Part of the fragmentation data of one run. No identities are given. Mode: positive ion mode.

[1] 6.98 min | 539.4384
strong (>30%): 149.0584 151.0766 235.1297 247.1668 252.1024 252.1498 257.2496 283.1526 305.2058 340.2914 344.1969 350.1732 356.2086 360.8918 362.9168 386.1806 390.4662 402.8816 421.2390 435.2504 436.2505 479.2383 480.4900 498.4922 500.2461 501.2479 507.2708 507.9836 508.0150 508.2781 509.9947 510.2625 528.5019 535.5190 536.5970 537.2610

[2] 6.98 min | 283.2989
strong (>30%): 251.1974 268.2957
medium (5-30%): 50.0315 95.0842 109.1030 113.0939 119.0876 121.0980 135.1188 141.0952 147.0151 149.1337 152.1055 155.1102 165.1594 167.1034 173.1318 192.1696 211.2071 221.1622 225.0734 227.0569 227.1468 231.1740 232.9289 233.1871 249.1980 249.2231 283.3029

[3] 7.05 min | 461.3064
strong (>30%): 356.1180 357.1227
medium (5-30%): 97.1011 139.1476 146.0928 177.1265 184.0758 194.9991 220.9376 221.1181 223.1970 229.0765 244.1297 277.1021 278.9700 293.1844 294.3268 307.1414 323.2218 330.1065 337.2010 338.8655 344.8954 344.9249 358.1160 363.2169 366.1617 373.1970 385.1729 415.1335 429.2311 443.3907 447.2327 458.3679 459.2062 459.3746

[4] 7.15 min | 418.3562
strong (>30%): 101.0040 118.0866 149.0220 163.1099 164.1331 165.0853 180.1077 183.9838 205.1241 215.1057 227.9813 235.0900 235.1472 269.9282 282.9000 283.1527 289.1675 307.1446 316.6886 324.9890 326.8785 337.2335 340.8716 348.1693 349.1762 350.8923 356.1298 362.1479 365.3203 376.1777 382.7941 397.2384 398.3138 403.3770 407.7367 415.0639

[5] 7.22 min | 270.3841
strong (>30%): 101.0579 101.0979 111.0778 123.1230 135.1095 158.9593 163.1123 176.1239 180.0964 195.1377 201.1819 207.2153 214.0620 217.9866 219.2104 226.9428 227.1647 228.1344 231.0921 234.9038 240.1013 251.1333 251.2030 253.0731 253.1048 253.1845 255.1983 261.1126 268.0917 268.1232 268.2959 268.7817

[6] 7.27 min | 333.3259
strong (>30%): 107.0883 109.0988 179.1392 193.0864 202.1767 212.7657 212.9863 220.0964 231.8854 235.1662 236.1375 237.0894 237.2212 243.0548 248.9185 263.0938 267.1175 268.8863 274.1254 276.1089 290.8820 293.1737 295.1120 301.2242 305.1113 331.2320

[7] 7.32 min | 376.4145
strong (>30%): 105.0655 199.1522 201.1286 202.1231 214.9248 217.0595 223.1047 226.1315 256.1499 265.1798 274.1618 277.9935 296.2036 311.2512 312.9184 316.8977 321.1268 323.0765 323.1660 345.2832 348.2140 357.0994 374.1468 374.1832 374.2584

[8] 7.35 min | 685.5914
strong (>30%): 140.0289 185.0351 209.0842 226.9524 257.2528 261.2285 271.0833 283.2832 286.3120 311.2906 313.2733 332.2061 361.1752 366.2373 369.1790 391.8041 425.2912 429.1794 479.8751 497.3055 497.3430 497.4862 531.8372 539.2228 574.1085 588.6787 590.7130 592.1791 616.9923 654.1130 658.2958 670.3134 679.9347 682.3893 683.3065 683.5245

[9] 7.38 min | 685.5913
strong (>30%): 121.0982 158.9716 213.9663 226.9570 241.0986 245.1535 263.1249 267.1634 294.8253 295.1466 298.1177 301.0934 345.2280 379.1819 379.2794 413.2398 429.1765 449.1872 452.1482 497.3094 507.3546 508.3790 513.3890 555.8445 562.3796 566.2555 584.7900 587.4298 617.9028 620.8046 622.4268 623.1021 623.8672 666.4254 682.3139 683.4304

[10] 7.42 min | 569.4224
strong (>30%): 153.0641 158.9628 206.9234 220.1337 226.9477 233.1507 257.1763 265.0358 288.9278 313.2766 328.2391 348.1619 349.1799 353.3267 360.7596 371.1928 372.2516 383.1523 391.1546 404.9291 410.3202 411.2717 423.2265 424.2120 438.1519 439.3188 481.2104 481.3060 496.2421 531.3040 551.3077 554.7422 566.3112 566.3674 567.2922 567.3752

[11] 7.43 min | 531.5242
strong (>30%): 147.1141 147.9987 211.9220 213.1171 213.1607 221.1504 228.9076 235.1328 236.1896 244.0486 249.0410 252.1278 267.1924 281.1140 291.1505 293.1159 295.1600 316.1542 331.6734 339.1582 350.6575 352.8070 383.2887 401.0785 417.7128 418.2173 452.2028 452.8800 458.2651 465.3331 466.3079 487.1908 487.3138 489.3716 521.7854 529.3348

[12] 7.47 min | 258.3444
strong (>30%): 80.0499 107.0819 113.0560 113.1343 133.1098 137.0713 142.9261 144.1131 168.1393 180.1423 183.8385 185.1411 189.1643 190.0136 210.9908 220.1016 229.1550 236.1534 240.2636 242.1381 256.2691 256.2955
medium (5-30%): 101.9504

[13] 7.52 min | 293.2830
strong (>30%): 53.0627 119.0834 122.0942 127.1674 135.1130 140.1068 141.1662 151.0816 153.0942 156.8862 158.9615 160.1302 161.1313 165.1416 166.0660 171.0698 183.0701 187.8118 195.0768 204.1195 223.8871 226.9551 247.1232 251.2062 252.1279 254.9444 257.0807 264.0923 264.9790 272.1788 273.2072 279.2257 291.1494 291.1963

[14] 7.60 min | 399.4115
strong (>30%): 100.0742 175.0219 177.1606 201.1055 202.8903 216.1135 231.0862 231.1315 232.0823 239.2296 245.2809 262.9233 274.1781 281.2607 283.1358 291.1802 300.1925 311.1923 314.1724 317.1064 330.9091 334.1748 339.1104 357.2006 359.0909 360.2531 389.7155 397.1390 397.1981 397.2904

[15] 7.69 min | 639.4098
strong (>30%): 134.0850 172.0579 226.9466 332.1455 410.1036 464.3176 467.3987 468.3749 493.2270 507.2342 507.7250 510.3197 537.2195 552.2355 553.2451 601.3139 623.4012 635.4315 636.4725 639.4035
medium (5-30%): 225.1069 231.0959 268.1704 291.1883 307.1837 315.2252 333.2015 383.2351 454.3432 461.1972 503.2012 513.2141 538.2222 564.2381 581.2453 637.4477

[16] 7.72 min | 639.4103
strong (>30%): 493.2214 552.2366 553.2347
medium (5-30%): 160.0347 209.0098 249.1418 328.2223 331.2211 366.1390 371.1206 401.3063 421.7615 437.8758 444.1874 448.2330 462.1973 467.3767 474.3738 494.2217 504.2026 505.2158 507.2328 507.3480 508.2493 522.6186 523.2328 553.0743 553.3039 565.2006 566.2150 576.4385 590.2451 605.3602 608.4086 636.8964 637.3724

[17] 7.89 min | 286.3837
strong (>30%): 129.0458 129.0932 147.0805 197.1081 215.1438 220.9258 249.1387 280.1776 284.2925 284.3261

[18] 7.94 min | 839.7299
strong (>30%): 116.0329 153.1184 223.1494 226.9513 243.1699 251.1306 302.0959 329.2538 349.2211 362.9324 383.1254 397.1770 399.4268 416.1815 421.2178 430.9085 441.7958 447.4556 453.3633 460.8504 497.3094 498.3126 509.2811 566.8775 569.3213 617.4231 695.4375 698.9155 704.7772 728.2378 760.6959 783.8080 794.4788 821.5054 837.4341 837.4892

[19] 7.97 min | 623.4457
strong (>30%): 170.0954 229.1428 244.0303 280.9343 293.2083 296.9818 309.1079 313.2778 386.8188 397.3341 400.0317 414.1911 417.3475 430.3078 437.1951 473.1956 484.8447 505.2570 510.7013 517.3417 523.7062 540.9023 552.2479 561.2504 562.2505 563.3098 567.2647 574.2682 604.4791 605.2768 620.9289 621.3944
medium (5-30%): 462.2100 501.2354 512.6817 574.3193

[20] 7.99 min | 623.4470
strong (>30%): 561.2495 562.2509 563.2590
medium (5-30%): 162.1229 195.1407 214.0739 228.1767 246.9917 255.1731 275.2434 282.1725 314.2748 349.2400 365.3127 387.0997 389.1974 398.2423 400.6960 446.7527 449.2458 480.2154 488.2468 491.2485 504.2505 506.2542 512.5594 522.2312 522.5950 527.1261 533.2467 535.2246 540.9988 573.2450 576.0984 621.3911 623.4462

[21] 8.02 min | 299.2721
strong (>30%): 95.0880 131.0400 135.1141 139.1074 147.1164 150.1340 179.1843 181.1566 182.1664 190.9330 211.2446 215.0354 219.2049 223.0896 237.1873 237.2183 237.9847 238.2238 245.1064 249.1288 250.1033 255.2308 256.2674 257.1427 262.1618 262.2456 265.2378 270.1732 272.7269 275.9038 281.2705 283.2596 295.1666 296.2866 296.7309 297.6982

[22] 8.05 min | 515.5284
strong (>30%): 350.2578 350.7584
medium (5-30%): 112.0268 131.0012 149.0110 167.0597 222.1398 223.0465 231.1398 233.1082 240.1539 292.1969 294.9857 295.1937 296.1957 297.3622 306.9075 313.2010 313.2819 319.1421 331.2162 351.2597 352.2587 352.7549 355.2405 370.7720 371.7819 387.2355 388.2401 408.7016 414.1622 513.3169
weak (<5%): 198.0421 249.1887 315.2103 459.2156

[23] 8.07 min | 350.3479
strong (>30%): 112.0299 112.9945 119.0855 178.9663 223.0452 231.1512 239.2308 274.1454 295.1932 296.1948 302.1161 304.1670 308.0171 309.7271 313.2047 313.2719 331.2109 331.2461 331.3257 332.2124 343.7285
medium (5-30%): 130.9969 173.0377 193.0340 197.9078 225.2647 231.1772 249.1513 294.2072 310.2772 314.2115 314.2750 331.2838

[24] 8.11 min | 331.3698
strong (>30%): 239.2349 313.2735
medium (5-30%): 98.0976 99.1132 109.1009 123.1154 124.1142 125.1271 137.1269 173.1057 188.1364 197.1247 203.1059 209.9685 220.9345 221.2296 222.0835 240.2358 257.2455 258.2503 263.0617 268.1105 284.2789 298.2687 308.9157 309.1740 310.1719 310.3402 311.1925 312.3167 313.3409 314.2806 329.1742 329.2017 329.2481

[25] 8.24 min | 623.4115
strong (>30%): 491.2065 536.2426 537.2438
medium (5-30%): 448.2544 474.2420 477.2280 478.2347 479.2361 492.2095 493.2081 493.2498 501.2245 502.2330 503.2338 519.2353 520.2398 521.2079 522.2183 538.2490 551.2601 563.2289 564.2328 579.2616 621.2285 623.4110
weak (<5%): 433.2407 494.2128 524.2380 535.2343 621.6132

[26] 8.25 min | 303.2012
strong (>30%): 251.1172
medium (5-30%): 90.8979 145.1036 153.0028 214.1003 229.0924 235.0965 236.0868 236.8233 237.0977 237.1210 250.1039 251.0771 251.2443 252.1187 258.1252 259.9891 264.1216 273.1154 278.1100 280.1244 283.1263 292.6838 301.1252 301.1666 301.2323

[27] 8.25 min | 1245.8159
strong (>30%): 623.2496 624.2518
medium (5-30%): 625.2570
weak (<5%): 536.2421

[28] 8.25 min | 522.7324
strong (>30%): 46.9136 229.0675 259.0883 272.1134 287.1683 294.2143 307.1206 313.9931 316.0273 327.2101 330.6925 347.0976 457.3164 475.4230 482.3025 499.2416 501.3600 501.4269 505.3823 507.9934 519.3361 520.2491 520.3647 520.5758

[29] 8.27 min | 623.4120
strong (>30%): 477.2263 491.2068 492.2111 536.2404 537.2428
medium (5-30%): 353.2683 433.2316 447.2447 448.2632 474.2478 478.2318 487.2141 492.2513 493.2582 501.2288 502.2346 503.2297 519.2367 520.2432 522.2167 524.2440 538.2512 551.2659 552.2632 563.2303 564.2335 565.2332 621.2298 621.3917
weak (<5%): 493.2059 521.2260 579.2602

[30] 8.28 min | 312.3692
strong (>30%): 251.1168
medium (5-30%): 237.1004 252.1177 260.1219 273.1122 289.1221 303.1219
weak (<5%): 236.0961 244.1078 250.1112 280.1201

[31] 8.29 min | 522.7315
strong (>30%): 177.0837 189.1254 220.1364 240.1506 270.0849 270.3185 274.9594 289.1841 313.2700 317.9714 320.8732 351.2462 355.2776 367.0638 377.1311 388.8477 413.2714 461.1700 463.3304 486.0886 515.8254 520.2546 520.3140

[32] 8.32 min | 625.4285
strong (>30%): 451.2100 465.2269 466.2338 493.2564 503.2431 521.2527 537.2464 538.2549 539.2573 565.2438 566.2463 623.2488
medium (5-30%): 420.2260 421.2391 422.2433 452.2169 453.2174 467.2374 477.2582 491.2075 492.2123 494.2620 504.2462 509.2165 522.2579 523.2335 524.2348 526.2550 536.2463 540.2606 547.2326 549.2441 567.2477 579.2600 581.2758 607.2556

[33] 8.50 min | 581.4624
strong (>30%): 323.8421 407.2469 421.2379 431.3235 456.7673 476.2473 479.2384 480.2374 493.2397 509.2863 539.0524 579.4467
medium (5-30%): 113.0559 133.9396 145.1035 209.1883 237.1785 239.2330 242.9186 261.1580 297.1256 340.3907 420.2402 423.2416 436.2467 471.1977 479.0783 505.2656 511.2496 518.9401 521.3088 554.2412 561.2381 578.4174 579.3311 579.3729

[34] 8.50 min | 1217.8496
strong (>30%): 609.2687 610.2710
medium (5-30%): 591.2623 592.2621 608.2548 611.2759 782.3713
weak (<5%): 609.4002 621.1515 987.3931

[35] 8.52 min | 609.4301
strong (>30%): 515.2447 531.2372 550.2546 559.2339 591.2610 592.2625
medium (5-30%): 422.2409 459.2183 460.2219 475.2128 476.2186 477.2271 478.2330 485.2325 486.2108 487.2452 489.2262 494.2692 499.2136 500.2148 503.2427 504.2462 516.2466 518.2272 521.2515 522.2558 532.2426 533.2469 535.2328 541.2205 549.2496 551.2588 560.2368 561.2383 577.2419 593.2650

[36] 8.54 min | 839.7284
strong (>30%): 226.9489 301.0881 313.2760 376.9196 385.1782 497.3091 551.2898 569.3329 673.4194 735.4614 736.4846 805.5068 837.4695 837.5474
medium (5-30%): 117.0641 159.0846 181.0480 200.9567 228.9711 271.1198 291.2083 306.1659 350.1962 411.1716 415.1579 434.1757 479.2194 543.3809 628.2487 640.4033 681.4260 704.3181 705.4539 721.7609 723.3173 759.1660

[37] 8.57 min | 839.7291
strong (>30%): 185.0416 226.9561 315.1046 385.1815 415.1501 457.2024 497.3061 498.3050 569.3239 672.3989 681.4152 705.4642 735.4710 805.5029 806.5147 821.4939 837.4937 837.5605
medium (5-30%): 126.0883 129.0164 239.2331 254.9605 260.1559 263.1265 377.2652 381.1340 387.2218 430.9062 471.2188 475.3577 566.8787 612.3412 736.4617 770.8437 777.4650 827.5004

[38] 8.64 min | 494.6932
strong (>30%): 97.1011 116.9048 137.1293 147.1021 158.9591 211.0194 226.9499 242.2861 270.3250 288.9178 292.9152 348.2253 352.4037 362.9240 372.2097 384.3102 415.2037 425.2293 436.9369 441.3400 489.4467 492.3299 492.5551

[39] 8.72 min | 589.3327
strong (>30%): 587.1827
medium (5-30%): 517.2231
weak (<5%): 222.8342 275.1962 417.9405 424.2283 551.2022 555.1983 587.3622 587.4848

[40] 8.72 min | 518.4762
strong (>30%): 111.1178 117.0897 117.1371 141.0527 153.0912 161.1186 171.1139 216.9832 219.0338 226.9429 226.9669 229.0189 232.1218 257.1921 295.1633 300.1546 331.3074 337.1676 352.9078 360.8842 369.2134 374.1080 395.2143 419.3124 431.2487 443.1639 445.1928 450.1782 451.1581 475.8170 515.2913 515.3638 515.8751 516.3470 516.3752 516.8748

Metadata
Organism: Cyanobacteria
MS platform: maXis
Preparation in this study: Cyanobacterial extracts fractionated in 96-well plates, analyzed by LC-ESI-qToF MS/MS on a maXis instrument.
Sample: method: LC-ESI-qToF MS/MS, maXis
Project: Cyanobacteria
MassIVE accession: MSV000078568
